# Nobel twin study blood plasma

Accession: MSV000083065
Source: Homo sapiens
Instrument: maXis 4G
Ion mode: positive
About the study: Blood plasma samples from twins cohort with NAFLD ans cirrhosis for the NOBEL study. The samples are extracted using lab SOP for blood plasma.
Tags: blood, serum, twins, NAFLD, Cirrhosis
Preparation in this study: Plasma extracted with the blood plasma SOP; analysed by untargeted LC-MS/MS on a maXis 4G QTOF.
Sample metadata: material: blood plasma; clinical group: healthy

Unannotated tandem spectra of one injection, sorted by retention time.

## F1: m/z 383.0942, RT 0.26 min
(80.9432, 16);(82.9399, 6);(134.9941, 8);(138.8996, 5);(198.8503, 6);(203.0415, 100);(204.0448, 9);(206.8825, 7)
(221.0519, 4);(256.8058, 4)

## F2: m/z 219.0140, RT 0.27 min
(80.9418, 11);(82.9401, 100);(85.0230, 14);(90.9713, 72);(96.9699, 4);(118.9810, 5);(160.0292, 18);(161.0181, 6)
(162.0399, 17);(219.0146, 12)

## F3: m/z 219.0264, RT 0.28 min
(82.9446, 22);(85.0284, 100);(90.9768, 43);(114.0105, 26);(144.1008, 57);(159.0638, 78);(162.0503, 97);(177.0638, 43)
(203.0522, 33);(219.0242, 36)

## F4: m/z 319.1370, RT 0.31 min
(80.9481, 28);(82.9454, 9);(138.0513, 3);(138.9070, 14);(140.9022, 8);(154.9689, 4);(203.0528, 90);(204.0581, 4)
(261.1314, 8);(319.1370, 100)

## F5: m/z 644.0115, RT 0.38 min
(135.0033, 10);(164.9204, 30);(176.0667, 7);(180.8941, 11);(191.0486, 8);(203.0530, 24);(234.9842, 6);(292.9124, 6)
(293.9853, 6);(644.0110, 100)

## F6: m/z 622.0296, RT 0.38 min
(164.9217, 8);(203.0534, 11);(210.0514, 9);(234.9837, 5);(243.9423, 6);(289.9443, 7);(413.9702, 5);(477.9899, 6)
(540.0026, 7);(622.0294, 100)

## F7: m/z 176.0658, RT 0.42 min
(84.9601, 25);(105.0055, 6);(114.0564, 5);(114.0758, 6);(115.0855, 5);(130.0963, 10);(149.0115, 5);(159.0684, 8)
(164.0323, 6);(176.0654, 100)

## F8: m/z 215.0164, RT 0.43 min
(83.0215, 13);(84.0846, 8);(92.8977, 5);(98.9199, 5);(131.9306, 7);(139.0814, 8);(143.0616, 12);(155.0680, 9)
(179.1377, 11);(215.0196, 100)

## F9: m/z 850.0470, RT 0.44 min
(176.9943, 8);(191.0373, 7);(198.8689, 8);(411.9348, 8);(548.6041, 8);(563.9659, 9);(808.0065, 100);(809.0009, 18)
(809.9922, 7);(850.0377, 17)

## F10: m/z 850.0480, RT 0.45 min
(203.0543, 9);(227.9257, 8);(234.9783, 10);(238.8626, 9);(252.9740, 8);(297.9278, 11);(563.9673, 15);(807.9967, 100)
(809.0175, 20);(850.0439, 23)

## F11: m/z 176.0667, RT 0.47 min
(84.9621, 20);(113.0706, 14);(116.0708, 21);(117.0215, 13);(130.1026, 15);(133.9266, 16);(159.0742, 17);(160.0843, 14)
(164.9903, 16);(176.0681, 100)

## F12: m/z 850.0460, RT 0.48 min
(175.9872, 7);(203.0494, 5);(228.9051, 5);(245.9352, 8);(675.9870, 6);(740.7864, 5);(807.9996, 100);(809.0015, 32)
(809.9998, 11);(850.0468, 12)
